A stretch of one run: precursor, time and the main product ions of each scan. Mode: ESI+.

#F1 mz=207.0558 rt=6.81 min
ProductMz | Int. (%)
--- | ---
65.041 | 22
67.054 | 4
76.031 | 4
79.052 | 5
89.040 | 11
90.044 | 9
91.054 | 100
92.059 | 5
101.035 | 7
107.050 | 10
118.041 | 9
119.049 | 66
120.051 | 8
132.020 | 17
133.031 | 4
135.042 | 9
136.055 | 6
146.035 | 8
147.043 | 32
148.045 | 9
149.025 | 20
164.043 | 7
179.071 | 7

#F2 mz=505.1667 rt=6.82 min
ProductMz | Int. (%)
--- | ---
137.061 | 22
138.055 | 3
159.861 | 3
175.044 | 5
181.049 | 10
189.054 | 13
205.050 | 3
207.064 | 100
207.216 | 4
208.069 | 12
225.074 | 3
237.065 | 4
351.110 | 15
351.160 | 6
369.117 | 15
370.126 | 5
370.170 | 6
391.781 | 4

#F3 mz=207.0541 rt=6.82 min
ProductMz | Int. (%)
--- | ---
65.040 | 7
77.037 | 9
89.040 | 11
91.055 | 100
92.061 | 7
95.106 | 6
104.026 | 6
104.973 | 5
105.067 | 8
108.054 | 12
117.037 | 5
118.039 | 15
119.049 | 57
132.019 | 20
133.032 | 6
133.069 | 5
134.039 | 10
135.043 | 14
136.054 | 9
145.025 | 5
146.035 | 14
147.042 | 34
148.044 | 6
149.022 | 20
150.076 | 5
175.044 | 5
177.043 | 6
179.069 | 9

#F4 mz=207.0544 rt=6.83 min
ProductMz | Int. (%)
--- | ---
65.038 | 12
76.028 | 10
80.059 | 7
89.035 | 13
91.054 | 100
92.055 | 8
93.069 | 7
101.035 | 7
103.054 | 8
104.026 | 11
105.068 | 10
107.048 | 12
108.055 | 8
117.031 | 10
118.048 | 13
119.049 | 57
121.028 | 9
129.036 | 9
132.018 | 21
135.045 | 10
136.053 | 13
145.026 | 9
147.044 | 45
149.022 | 26
157.036 | 7
164.040 | 10
175.039 | 13
179.073 | 13

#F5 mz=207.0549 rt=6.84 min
ProductMz | Int. (%)
--- | ---
65.038 | 8
75.020 | 5
76.029 | 8
79.056 | 8
80.067 | 6
89.039 | 15
91.054 | 100
101.036 | 6
104.025 | 10
105.031 | 6
107.048 | 5
108.055 | 5
117.034 | 5
118.036 | 7
119.049 | 57
120.079 | 6
132.021 | 19
133.026 | 6
134.033 | 6
135.044 | 12
145.035 | 6
147.046 | 41
149.027 | 15
157.063 | 9
164.045 | 10
175.039 | 12
179.071 | 11
191.108 | 5

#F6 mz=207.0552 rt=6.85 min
ProductMz | Int. (%)
--- | ---
65.039 | 5
76.030 | 6
79.051 | 5
89.038 | 15
90.043 | 9
91.055 | 100
101.036 | 5
103.055 | 8
104.029 | 6
108.062 | 5
117.033 | 7
118.043 | 11
119.050 | 40
120.053 | 9
121.039 | 5
132.025 | 11
133.024 | 6
135.046 | 11
145.037 | 6
147.043 | 38
148.044 | 5
149.023 | 13
157.039 | 9
162.054 | 6
164.047 | 11
175.042 | 9
176.048 | 5
179.077 | 5

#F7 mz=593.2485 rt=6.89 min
ProductMz | Int. (%)
--- | ---
81.086 | 5
147.076 | 5
175.037 | 5
207.064 | 100
208.067 | 12
245.097 | 4
351.106 | 6
355.127 | 4
369.115 | 18
369.162 | 6
370.121 | 5

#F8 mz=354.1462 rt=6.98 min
ProductMz | Int. (%)
--- | ---
83.047 | 17
97.027 | 8
105.068 | 6
111.043 | 5
121.063 | 13
127.040 | 9
137.058 | 5
157.105 | 7
161.060 | 9
162.066 | 8
163.072 | 5
167.088 | 4
175.074 | 5
179.066 | 4
185.095 | 13
191.070 | 4
199.079 | 4
203.103 | 8
213.089 | 25
231.099 | 27
232.099 | 4
241.081 | 17
247.080 | 6
259.096 | 100
260.095 | 21
261.105 | 8
277.106 | 16
277.148 | 6

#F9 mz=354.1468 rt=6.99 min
ProductMz | Int. (%)
--- | ---
83.048 | 15
97.025 | 7
105.069 | 12
111.048 | 7
121.061 | 9
131.111 | 4
133.063 | 4
137.059 | 6
141.078 | 4
149.059 | 12
159.045 | 4
159.116 | 5
161.059 | 7
162.070 | 5
163.073 | 6
169.104 | 8
175.112 | 4
178.082 | 4
185.100 | 20
213.091 | 26
215.104 | 8
231.100 | 29
232.103 | 8
241.082 | 15
259.096 | 100
260.098 | 21
261.098 | 4
277.105 | 17

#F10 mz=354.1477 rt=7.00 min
ProductMz | Int. (%)
--- | ---
83.048 | 9
97.027 | 5
105.070 | 9
107.050 | 3
111.043 | 4
121.065 | 5
127.040 | 6
135.037 | 6
149.067 | 8
151.075 | 5
157.100 | 10
162.068 | 7
163.078 | 6
165.058 | 4
171.078 | 6
179.070 | 4
185.098 | 15
195.074 | 4
197.095 | 5
203.108 | 12
213.090 | 24
214.106 | 4
231.102 | 21
241.090 | 15
259.096 | 100
260.095 | 20
261.098 | 5
277.101 | 9

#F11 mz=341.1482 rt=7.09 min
ProductMz | Int. (%)
--- | ---
77.035 | 5
79.054 | 6
83.049 | 100
84.054 | 13
97.065 | 10
105.070 | 7
107.048 | 5
109.029 | 5
121.064 | 9
121.099 | 6
125.063 | 5
127.037 | 11
133.066 | 5
137.061 | 10
149.020 | 6
159.082 | 10
161.055 | 6
167.070 | 60
168.062 | 8
175.082 | 5
179.101 | 5
181.062 | 7
185.089 | 8
191.080 | 5
219.074 | 5
231.090 | 5
237.105 | 6
311.132 | 5

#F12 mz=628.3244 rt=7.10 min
ProductMz | Int. (%)
--- | ---
75.043 | 8
123.114 | 10
137.093 | 7
147.079 | 8
151.110 | 14
155.116 | 6
165.092 | 26
171.079 | 6
181.083 | 6
183.101 | 42
184.109 | 7
189.090 | 8
203.146 | 5
207.065 | 6
231.132 | 7
232.143 | 6
249.146 | 35
250.168 | 4
258.278 | 6
265.144 | 7
290.229 | 5
316.192 | 6
327.142 | 23
328.132 | 8
345.157 | 100
346.161 | 13
363.172 | 6
539.449 | 6

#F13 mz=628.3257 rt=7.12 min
ProductMz | Int. (%)
--- | ---
75.043 | 8
81.067 | 13
123.122 | 13
133.029 | 6
133.095 | 6
144.103 | 7
151.113 | 13
165.091 | 54
166.094 | 6
167.080 | 6
167.115 | 8
183.102 | 54
191.099 | 12
203.139 | 7
231.138 | 26
232.144 | 6
249.151 | 45
250.147 | 10
265.149 | 15
282.180 | 8
309.130 | 6
311.149 | 11
327.141 | 50
328.187 | 6
345.152 | 100
346.163 | 18
346.239 | 8
363.169 | 8

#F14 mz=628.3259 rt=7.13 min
ProductMz | Int. (%)
--- | ---
81.070 | 13
85.068 | 6
107.086 | 5
109.098 | 5
123.114 | 12
133.097 | 5
137.092 | 6
145.103 | 5
149.113 | 6
151.111 | 11
165.090 | 32
167.120 | 7
183.101 | 41
184.101 | 8
191.097 | 8
203.139 | 5
207.065 | 5
231.135 | 18
249.149 | 36
250.145 | 11
265.151 | 5
309.136 | 5
311.144 | 7
327.139 | 23
329.152 | 5
345.153 | 100
346.156 | 12
363.164 | 6

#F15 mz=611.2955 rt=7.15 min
ProductMz | Int. (%)
--- | ---
75.043 | 13
81.069 | 20
99.044 | 7
109.102 | 11
123.042 | 6
123.113 | 6
133.100 | 6
137.096 | 7
149.095 | 25
165.092 | 59
167.114 | 18
183.100 | 55
184.108 | 16
189.089 | 10
193.083 | 8
207.060 | 23
231.134 | 7
247.133 | 13
249.148 | 14
265.145 | 22
293.140 | 6
309.131 | 12
311.148 | 32
327.143 | 28
328.148 | 11
329.168 | 11
345.153 | 100
346.161 | 18

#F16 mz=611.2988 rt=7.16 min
ProductMz | Int. (%)
--- | ---
75.042 | 7
79.054 | 6
81.070 | 20
109.102 | 8
121.099 | 7
133.100 | 7
145.069 | 6
149.094 | 26
151.111 | 8
165.088 | 58
166.093 | 7
167.104 | 14
183.103 | 49
184.106 | 6
193.064 | 6
207.063 | 14
219.160 | 6
229.120 | 10
231.140 | 14
247.134 | 15
249.146 | 18
250.146 | 7
265.146 | 26
311.154 | 20
327.151 | 23
329.154 | 16
345.154 | 100
346.158 | 22

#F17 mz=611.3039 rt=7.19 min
ProductMz | Int. (%)
--- | ---
75.043 | 8
81.070 | 25
83.042 | 8
99.043 | 12
109.099 | 8
123.036 | 9
143.092 | 8
145.047 | 11
149.094 | 40
150.103 | 10
151.124 | 10
165.093 | 37
166.094 | 10
167.105 | 29
183.103 | 65
189.086 | 12
207.069 | 12
231.134 | 13
247.137 | 19
249.149 | 20
265.143 | 42
309.129 | 12
311.149 | 37
327.144 | 34
328.146 | 12
329.163 | 30
345.154 | 100
346.159 | 15

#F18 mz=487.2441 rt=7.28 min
ProductMz | Int. (%)
--- | ---
69.033 | 4
109.030 | 6
141.097 | 4
142.094 | 5
149.095 | 100
150.101 | 12
159.106 | 5
167.104 | 23
169.073 | 4
207.070 | 14
293.145 | 5
311.150 | 19
312.156 | 4
324.997 | 5

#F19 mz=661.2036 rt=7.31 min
ProductMz | Int. (%)
--- | ---
59.048 | 6
75.044 | 31
81.070 | 43
107.046 | 5
109.104 | 6
137.095 | 23
155.101 | 7
165.093 | 54
179.105 | 6
183.101 | 53
184.105 | 8
207.075 | 5
251.090 | 7
289.072 | 5
309.128 | 10
317.067 | 100
318.074 | 21
319.079 | 5
327.140 | 21
328.148 | 10
345.156 | 36
346.159 | 5
367.112 | 6

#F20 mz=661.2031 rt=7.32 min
ProductMz | Int. (%)
--- | ---
59.055 | 4
75.044 | 23
79.052 | 4
81.070 | 33
82.072 | 5
93.082 | 4
107.052 | 10
109.101 | 4
127.036 | 4
137.094 | 18
155.105 | 10
165.090 | 31
166.098 | 3
183.101 | 42
184.104 | 6
289.150 | 5
309.129 | 14
309.171 | 6
310.128 | 4
317.067 | 100
318.073 | 17
327.139 | 18
328.152 | 4
345.158 | 37
346.160 | 12
359.074 | 4

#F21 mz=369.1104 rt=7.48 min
ProductMz | Int. (%)
--- | ---
69.033 | 7
119.047 | 8
135.151 | 5
147.043 | 10
149.069 | 6
160.072 | 5
163.078 | 6
175.040 | 53
176.038 | 8
177.055 | 6
191.068 | 5
207.066 | 100
208.069 | 10
258.200 | 6
263.087 | 5
277.152 | 6
350.193 | 6

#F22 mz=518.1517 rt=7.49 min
ProductMz | Int. (%)
--- | ---
93.067 | 4
145.054 | 3
151.055 | 4
175.037 | 7
200.082 | 3
207.065 | 100
208.069 | 19
248.798 | 3
351.100 | 5
369.122 | 14
370.136 | 4

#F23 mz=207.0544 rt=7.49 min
ProductMz | Int. (%)
--- | ---
65.038 | 7
66.041 | 5
77.042 | 6
89.040 | 10
90.043 | 10
91.055 | 100
92.058 | 10
93.064 | 6
95.048 | 5
105.063 | 6
108.056 | 6
117.034 | 6
118.044 | 17
119.049 | 56
121.034 | 6
129.047 | 5
132.021 | 13
133.032 | 6
135.040 | 13
136.049 | 14
145.023 | 6
146.044 | 6
147.044 | 29
148.050 | 5
149.023 | 7
162.034 | 5
164.039 | 12
179.072 | 10

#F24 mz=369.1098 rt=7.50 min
ProductMz | Int. (%)
--- | ---
81.035 | 5
85.029 | 7
109.027 | 8
119.047 | 6
147.043 | 6
149.064 | 6
162.050 | 4
175.040 | 39
176.038 | 7
179.069 | 5
189.055 | 4
190.089 | 4
197.132 | 5
207.065 | 100
208.072 | 16
211.127 | 5
302.799 | 4
351.108 | 7
351.152 | 5

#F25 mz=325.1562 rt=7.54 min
ProductMz | Int. (%)
--- | ---
83.048 | 31
85.027 | 9
91.055 | 5
105.074 | 9
109.063 | 12
111.043 | 13
117.067 | 7
119.086 | 15
125.020 | 17
135.078 | 11
145.063 | 13
146.029 | 7
147.084 | 32
149.092 | 8
153.091 | 5
162.053 | 6
163.080 | 26
164.088 | 8
165.096 | 13
166.092 | 7
167.066 | 6
191.072 | 68
192.076 | 7
209.079 | 100
210.084 | 10
247.135 | 5
256.087 | 7

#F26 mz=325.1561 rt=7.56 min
ProductMz | Int. (%)
--- | ---
83.050 | 29
91.051 | 5
105.068 | 5
107.087 | 6
109.064 | 8
111.044 | 20
117.066 | 5
119.086 | 23
125.025 | 17
127.038 | 6
135.080 | 16
145.064 | 27
147.081 | 27
148.087 | 5
149.094 | 8
159.117 | 6
161.089 | 5
163.075 | 31
164.072 | 5
165.088 | 11
173.054 | 6
173.085 | 7
191.070 | 67
192.072 | 9
207.097 | 6
209.080 | 100
210.081 | 13
247.128 | 6

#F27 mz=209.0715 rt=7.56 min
ProductMz | Int. (%)
--- | ---
65.037 | 7
79.056 | 13
81.033 | 100
83.049 | 46
91.055 | 52
92.059 | 9
93.070 | 15
95.049 | 7
97.030 | 21
105.073 | 11
107.051 | 7
107.085 | 22
109.028 | 8
111.045 | 41
115.054 | 23
116.059 | 8
117.070 | 56
118.071 | 8
119.045 | 8
119.079 | 7
120.085 | 9
121.064 | 11
125.023 | 36
127.041 | 8
135.042 | 9
135.080 | 18
145.067 | 15
163.077 | 7

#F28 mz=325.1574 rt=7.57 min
ProductMz | Int. (%)
--- | ---
69.033 | 4
83.050 | 16
93.069 | 5
105.070 | 5
107.085 | 6
109.065 | 8
111.046 | 16
117.071 | 6
119.086 | 14
121.065 | 3
125.022 | 25
127.040 | 4
135.079 | 8
145.065 | 23
146.070 | 3
147.080 | 24
148.091 | 4
149.061 | 3
149.096 | 8
163.075 | 26
164.078 | 4
165.092 | 7
173.058 | 4
191.072 | 64
192.078 | 8
209.081 | 100
210.085 | 14
247.135 | 5

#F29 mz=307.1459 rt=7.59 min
ProductMz | Int. (%)
--- | ---
81.034 | 9
83.050 | 96
91.054 | 13
93.069 | 15
111.044 | 21
115.063 | 6
117.070 | 9
119.084 | 25
120.086 | 7
121.063 | 7
121.099 | 10
125.022 | 12
135.076 | 17
136.088 | 8
145.065 | 13
146.063 | 6
147.081 | 22
149.097 | 100
150.095 | 12
159.113 | 7
163.074 | 20
173.058 | 9
176.129 | 8
191.072 | 29
209.082 | 34
218.107 | 8
247.144 | 28
248.131 | 7

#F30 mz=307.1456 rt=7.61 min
ProductMz | Int. (%)
--- | ---
81.031 | 6
83.048 | 100
84.053 | 8
91.052 | 10
105.073 | 8
107.085 | 19
111.046 | 34
117.069 | 8
119.087 | 20
125.020 | 14
129.070 | 7
135.080 | 15
145.064 | 26
147.080 | 10
148.083 | 7
149.096 | 90
149.157 | 6
150.107 | 13
157.101 | 7
159.081 | 7
163.074 | 32
173.130 | 6
183.110 | 7
191.070 | 18
192.071 | 8
205.110 | 8
209.083 | 37
247.133 | 16

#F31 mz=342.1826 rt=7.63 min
ProductMz | Int. (%)
--- | ---
83.049 | 15
97.064 | 2
109.070 | 2
111.044 | 2
119.086 | 7
125.023 | 6
135.082 | 3
145.066 | 8
147.081 | 11
149.095 | 4
163.077 | 9
167.070 | 3
191.069 | 37
192.075 | 4
209.081 | 100
210.083 | 13
247.134 | 6

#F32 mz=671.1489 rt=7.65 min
ProductMz | Int. (%)
--- | ---
175.046 | 4
177.053 | 5
207.064 | 100
208.070 | 13
303.046 | 10
303.115 | 5
304.097 | 4
339.101 | 5
351.112 | 9
369.117 | 19
369.193 | 5

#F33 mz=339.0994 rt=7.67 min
ProductMz | Int. (%)
--- | ---
83.049 | 39
85.025 | 7
107.085 | 5
109.063 | 10
111.041 | 11
117.039 | 6
119.085 | 7
121.067 | 5
133.062 | 6
133.095 | 8
135.079 | 14
137.059 | 31
145.028 | 11
145.065 | 15
147.077 | 6
148.163 | 6
163.078 | 18
165.087 | 10
173.063 | 6
177.057 | 34
178.054 | 6
191.070 | 48
193.085 | 7
207.113 | 6
209.080 | 100
213.113 | 7
243.107 | 6
247.130 | 10

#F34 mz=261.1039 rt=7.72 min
ProductMz | Int. (%)
--- | ---
77.040 | 7
79.056 | 17
83.049 | 25
91.054 | 6
91.083 | 5
93.072 | 7
103.051 | 6
105.071 | 100
106.073 | 8
107.085 | 3
117.067 | 5
121.063 | 8
132.054 | 4
133.067 | 4
135.078 | 4
144.087 | 7
149.062 | 5
169.076 | 4
177.054 | 20

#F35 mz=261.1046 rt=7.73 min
ProductMz | Int. (%)
--- | ---
77.037 | 2
79.053 | 9
81.083 | 3
83.047 | 15
91.055 | 9
92.071 | 3
93.069 | 4
97.042 | 4
103.053 | 6
105.069 | 100
106.072 | 10
107.082 | 2
109.064 | 2
119.052 | 3
119.086 | 2
121.061 | 8
133.060 | 3
135.076 | 3
149.062 | 3
159.047 | 5
171.075 | 3
177.055 | 24
178.061 | 3

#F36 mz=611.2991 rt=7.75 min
ProductMz | Int. (%)
--- | ---
99.041 | 7
107.049 | 22
109.100 | 8
123.116 | 14
125.059 | 15
145.101 | 7
147.079 | 82
148.083 | 10
151.108 | 19
165.092 | 22
175.077 | 10
189.093 | 7
191.108 | 9
207.064 | 19
208.066 | 9
213.129 | 6
231.137 | 28
249.151 | 29
250.157 | 7
269.104 | 71
270.111 | 12
287.117 | 12
291.117 | 8
309.133 | 100
310.139 | 16
327.144 | 18
328.148 | 11
345.160 | 14

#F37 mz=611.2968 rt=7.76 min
ProductMz | Int. (%)
--- | ---
81.069 | 9
107.049 | 30
123.119 | 9
125.059 | 20
127.042 | 6
133.103 | 5
134.106 | 5
147.080 | 100
148.083 | 7
151.112 | 10
165.092 | 28
167.069 | 5
185.131 | 7
191.103 | 7
207.068 | 8
231.137 | 17
249.150 | 32
250.153 | 7
251.098 | 5
269.102 | 89
270.110 | 13
287.109 | 8
291.118 | 7
309.135 | 78
310.135 | 17
327.143 | 27
328.145 | 8
345.197 | 6

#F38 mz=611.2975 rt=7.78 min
ProductMz | Int. (%)
--- | ---
81.069 | 6
107.049 | 23
109.103 | 5
123.116 | 10
125.059 | 14
127.039 | 6
133.100 | 7
145.101 | 6
147.080 | 98
148.084 | 8
151.110 | 14
165.091 | 35
166.093 | 5
185.132 | 7
189.089 | 6
207.064 | 4
231.139 | 18
249.149 | 30
250.153 | 7
251.093 | 7
269.101 | 100
270.105 | 15
287.112 | 6
291.121 | 7
309.133 | 94
310.136 | 15
327.140 | 21
328.143 | 6

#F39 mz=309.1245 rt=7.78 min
ProductMz | Int. (%)
--- | ---
69.036 | 5
71.051 | 6
81.038 | 8
85.024 | 4
91.055 | 15
97.029 | 6
105.070 | 4
106.075 | 5
107.079 | 6
109.076 | 4
109.106 | 4
117.067 | 8
119.082 | 22
121.094 | 7
123.044 | 6
127.034 | 5
145.082 | 4
147.081 | 100
148.081 | 13
163.073 | 4
165.094 | 8
166.091 | 5
178.043 | 4
219.136 | 5

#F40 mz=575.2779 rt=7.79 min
ProductMz | Int. (%)
--- | ---
67.061 | 4
81.070 | 5
83.050 | 4
93.069 | 5
109.107 | 3
123.119 | 5
133.102 | 7
147.081 | 100
148.081 | 7
151.112 | 5
165.094 | 8
191.147 | 4
207.059 | 3
207.110 | 4
213.125 | 4
231.139 | 8
232.137 | 4
249.144 | 7
261.122 | 4
273.098 | 3
291.130 | 8
309.133 | 49
310.133 | 15
311.195 | 3
327.140 | 5

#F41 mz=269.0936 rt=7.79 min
ProductMz | Int. (%)
--- | ---
69.039 | 6
77.040 | 8
79.054 | 35
81.034 | 5
81.069 | 5
85.026 | 12
93.082 | 4
97.028 | 5
107.049 | 100
108.049 | 9
109.064 | 10
125.058 | 14
127.065 | 5
251.133 | 4

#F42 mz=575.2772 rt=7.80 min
ProductMz | Int. (%)
--- | ---
59.045 | 3
81.068 | 3
85.064 | 4
93.114 | 3
107.046 | 3
119.082 | 3
121.097 | 3
123.117 | 8
125.055 | 3
127.041 | 3
133.105 | 5
145.101 | 4
147.081 | 100
148.082 | 13
151.110 | 7
165.093 | 18
185.132 | 4
189.091 | 6
191.110 | 4
213.145 | 4
231.137 | 8
242.817 | 4
249.158 | 8
291.126 | 7
292.122 | 6
309.137 | 43
310.143 | 8
419.178 | 4

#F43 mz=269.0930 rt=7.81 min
ProductMz | Int. (%)
--- | ---
77.039 | 12
79.055 | 26
81.033 | 7
85.028 | 13
85.063 | 3
97.028 | 10
107.049 | 100
108.054 | 5
109.067 | 5
115.052 | 4
125.066 | 7

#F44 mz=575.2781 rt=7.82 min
ProductMz | Int. (%)
--- | ---
81.066 | 5
85.026 | 4
107.053 | 4
109.099 | 4
123.116 | 7
133.100 | 4
134.109 | 4
147.080 | 100
148.086 | 6
149.087 | 3
151.110 | 10
165.087 | 21
166.088 | 4
167.113 | 3
171.110 | 4
189.087 | 5
191.149 | 3
195.111 | 3
213.124 | 5
231.138 | 6
232.139 | 5
249.148 | 12
269.107 | 3
291.120 | 5
309.134 | 51
310.133 | 7
327.148 | 5
328.142 | 3

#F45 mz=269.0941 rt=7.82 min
ProductMz | Int. (%)
--- | ---
69.033 | 8
77.039 | 16
79.054 | 31
81.030 | 12
83.050 | 7
85.026 | 8
85.061 | 4
91.053 | 6
97.028 | 10
107.050 | 100
109.027 | 10
109.068 | 5
123.075 | 4
125.059 | 13
126.085 | 5
133.112 | 5
135.086 | 5

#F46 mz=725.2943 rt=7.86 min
ProductMz | Int. (%)
--- | ---
69.042 | 5
97.030 | 14
167.034 | 58
168.041 | 6
207.065 | 100
207.149 | 8
208.065 | 9
257.078 | 5
269.098 | 4
275.090 | 20
276.097 | 4
303.088 | 8
303.123 | 6
321.099 | 78
322.095 | 28
323.126 | 6
339.105 | 49
340.144 | 6
341.167 | 9
373.128 | 4
385.113 | 6
545.400 | 6

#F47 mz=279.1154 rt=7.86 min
ProductMz | Int. (%)
--- | ---
67.054 | 11
79.053 | 17
81.032 | 6
83.012 | 16
83.049 | 100
93.068 | 21
95.050 | 6
97.029 | 10
103.056 | 12
105.032 | 12
105.069 | 66
106.071 | 12
117.076 | 6
119.087 | 10
121.063 | 29
123.079 | 11
131.049 | 6
133.063 | 19
135.077 | 7
139.035 | 8
149.058 | 17
149.093 | 7
159.048 | 9
161.066 | 6
177.052 | 16
179.070 | 6
195.063 | 43
219.120 | 6

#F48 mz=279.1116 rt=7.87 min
ProductMz | Int. (%)
--- | ---
79.055 | 11
83.049 | 100
85.026 | 9
91.056 | 10
93.068 | 16
95.050 | 6
95.085 | 13
103.054 | 8
105.032 | 14
105.070 | 64
106.076 | 10
111.043 | 13
121.067 | 21
122.070 | 9
123.048 | 7
123.078 | 9
133.063 | 21
149.059 | 37
151.074 | 6
153.091 | 9
156.093 | 6
157.100 | 7
159.047 | 8
161.062 | 13
177.052 | 11
177.090 | 6
179.073 | 6
195.064 | 46

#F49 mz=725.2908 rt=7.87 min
ProductMz | Int. (%)
--- | ---
97.028 | 27
167.035 | 80
168.043 | 8
191.087 | 6
207.066 | 100
207.141 | 15
208.065 | 22
225.109 | 6
275.090 | 13
303.088 | 15
305.134 | 5
321.098 | 60
322.105 | 18
339.107 | 42
340.114 | 6
341.153 | 12
369.131 | 6
420.871 | 4
453.175 | 5
547.201 | 5

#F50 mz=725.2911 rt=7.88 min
ProductMz | Int. (%)
--- | ---
97.028 | 36
167.034 | 78
168.033 | 7
181.049 | 7
207.067 | 100
207.137 | 19
208.067 | 13
208.117 | 5
225.147 | 5
226.145 | 5
247.134 | 6
271.064 | 4
275.099 | 5
276.103 | 5
303.082 | 11
321.099 | 79
322.101 | 19
339.108 | 39
340.132 | 9
369.117 | 4
371.148 | 4
492.177 | 4
580.029 | 4

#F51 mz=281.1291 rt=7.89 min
ProductMz | Int. (%)
--- | ---
69.031 | 5
78.039 | 5
79.058 | 6
81.072 | 7
83.050 | 100
91.052 | 9
93.071 | 6
97.026 | 5
101.028 | 5
105.072 | 25
106.071 | 8
107.087 | 10
119.050 | 5
119.088 | 7
121.027 | 5
121.067 | 18
123.043 | 6
125.025 | 5
131.090 | 5
133.079 | 9
133.113 | 5
136.080 | 6
139.039 | 6
149.059 | 8
153.095 | 5
177.056 | 5
195.063 | 20
196.059 | 5

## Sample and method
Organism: Eremophila campanulata
Acquired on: micrOTOF-Q II
Phylogenetic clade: h10
Material: leaf extract
Setting: eremean
Project: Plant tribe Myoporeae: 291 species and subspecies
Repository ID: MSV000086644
